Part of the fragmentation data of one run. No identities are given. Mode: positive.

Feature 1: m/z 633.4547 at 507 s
337.1071 1
633.4543 100

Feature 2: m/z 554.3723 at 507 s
313.2021 5
389.2569 6
554.3733 100

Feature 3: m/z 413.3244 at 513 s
410.4742 21
411.4763 14
413.3246 100

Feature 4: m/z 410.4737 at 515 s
337.2009 3
410.4725 100

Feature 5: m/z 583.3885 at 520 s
447.2948 5
558.0256 6
583.3936 100

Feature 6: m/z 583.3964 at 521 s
447.2903 6
558.0201 4
583.3917 100

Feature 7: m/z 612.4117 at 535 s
175.1326 4
447.2909 3
612.4106 100

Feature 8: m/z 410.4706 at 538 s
250.1787 10
410.4724 100

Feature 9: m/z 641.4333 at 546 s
117.0944 5
641.4345 100

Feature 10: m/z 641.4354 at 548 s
389.2575 4
505.3289 4
641.4358 100

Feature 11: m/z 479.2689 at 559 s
256.2596 5
479.2708 100

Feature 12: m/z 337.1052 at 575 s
298.3110 100
299.3143 16
337.1051 23

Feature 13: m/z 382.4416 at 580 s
214.2534 4
382.4425 100

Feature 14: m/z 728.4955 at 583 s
184.0731 20
186.1248 5
337.1020 6
728.4958 100

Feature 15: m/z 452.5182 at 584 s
138.1302 9
166.1227 8
184.1345 16
270.3140 14
408.4197 10
450.5088 4
452.5198 100

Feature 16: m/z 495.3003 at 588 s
494.5665 11
495.2997 100
495.5679 4

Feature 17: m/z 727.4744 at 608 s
184.0717 10
473.2908 5
575.5045 6
704.4611 4
704.9719 5
727.4714 100

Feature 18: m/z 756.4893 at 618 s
87.0463 5
184.0737 77
185.0789 5
306.2743 7
337.2715 7
417.2522 5
457.2320 11
733.4914 5
733.9913 4
756.4922 100

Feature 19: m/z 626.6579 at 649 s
190.9038 5
477.9891 4
541.0087 14
542.0068 5
622.0318 4
623.0320 100
624.0345 58
625.0334 9

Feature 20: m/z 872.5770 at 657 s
87.0438 5
190.9056 9
203.0539 8
206.1414 3
337.1054 4
475.2839 6
591.3747 4
649.4109 3
707.4656 3
872.5757 100

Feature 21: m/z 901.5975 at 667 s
231.0862 5
417.2503 5
475.3003 4
533.3314 7
591.3663 6
649.4174 7
707.4655 5
899.1230 5
899.6302 4
901.5977 100

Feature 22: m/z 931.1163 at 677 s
87.0467 3
99.0833 3
417.2435 3
533.3224 3
591.3811 4
707.4460 3
708.4612 4
765.5010 3
928.6459 5
931.1177 100

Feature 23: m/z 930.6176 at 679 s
115.0758 4
417.2478 4
475.2843 3
533.3275 3
591.3820 4
649.4207 4
707.4626 6
823.5327 3
928.6399 5
930.6177 100

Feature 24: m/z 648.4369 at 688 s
337.1045 24
338.1083 4
342.2182 5
380.2481 4
447.2933 4
525.3523 4
563.3692 3
632.0826 7
632.4187 4
648.4415 100

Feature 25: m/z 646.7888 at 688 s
175.1348 26
233.1799 28
337.1068 100
371.2379 28
380.2423 28
438.2857 32
447.2946 31
452.2838 28
467.3018 34
632.7635 32

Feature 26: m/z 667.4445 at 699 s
87.0449 5
226.9536 4
452.2828 5
475.2914 5
533.3367 5
651.4462 4
667.4468 100

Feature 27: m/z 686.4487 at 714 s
417.2447 3
423.7726 3
452.2845 4
475.2862 6
510.3231 3
649.4166 5
670.7764 3
683.4307 3
684.4429 3
686.4498 100

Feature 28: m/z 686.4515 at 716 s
207.0243 3
417.2491 4
452.2883 4
475.2861 5
539.3622 4
591.3705 4
649.4178 5
670.7896 6
684.4420 5
686.4512 100

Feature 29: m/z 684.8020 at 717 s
423.7688 45
438.2880 74
447.2990 50
452.2820 65
475.2934 72
481.3084 100
533.3402 59
591.3724 55
670.7816 82

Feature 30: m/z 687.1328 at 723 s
409.2623 5
438.2884 3
447.2886 4
685.4326 22
687.1363 100

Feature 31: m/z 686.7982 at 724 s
685.4311 37
686.1168 31
686.4474 35
686.7994 91
687.1365 100

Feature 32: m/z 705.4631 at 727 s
184.9803 5
203.0522 12
510.3321 5
591.3671 6
690.4711 10
690.7990 8
705.4640 100

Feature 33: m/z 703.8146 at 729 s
135.0028 36
158.9620 38
176.0663 37
203.0546 62
226.9546 53
417.2436 39
475.2874 100
591.3687 37
649.4088 40
690.1304 45

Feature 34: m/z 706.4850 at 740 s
87.0450 7
158.9669 8
184.8917 6
186.1264 6
203.0544 6
337.1021 10
365.1404 5
409.2658 5
525.3658 5
706.4816 100

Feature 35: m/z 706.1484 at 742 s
135.0024 7
184.9805 8
203.0504 8
204.9896 5
226.9500 6
365.1435 8
368.9319 5
438.3002 8
706.1447 100

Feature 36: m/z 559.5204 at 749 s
135.0056 5
158.9632 8
184.9854 6
559.5186 100

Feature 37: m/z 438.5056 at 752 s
135.0052 10
203.0562 7
207.0215 4
438.5048 100

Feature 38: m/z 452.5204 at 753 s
179.0308 7
207.0239 5
452.5195 100

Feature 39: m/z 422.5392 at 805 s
112.9922 21
131.0022 100
149.0143 95
167.0220 59
351.9635 12
393.9687 23

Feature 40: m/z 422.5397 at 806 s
98.9748 12
131.0028 91
149.0128 100
167.0247 52
267.8960 12
276.9122 12
331.9561 12
393.9737 14

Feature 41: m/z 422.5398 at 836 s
131.0008 100
149.0129 84
167.0253 43
276.4870 49
297.4890 80
376.5150 85

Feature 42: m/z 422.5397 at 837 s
131.0031 77
149.0123 100
167.0265 41
285.9470 18

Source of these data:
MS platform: maXis
Study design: Untargeted LC-MS/MS metabolomics of commercial and homemade fermented beverages and related liquid foods (beer, wine, kombucha, spirits, kefir and others) from the Global FoodOmics project. Samples differ by product type and there is no experimental intervention.
Method: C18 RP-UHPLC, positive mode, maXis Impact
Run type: blank
Title: GFOP - Food - Plate3 fermentedLQ
Accession: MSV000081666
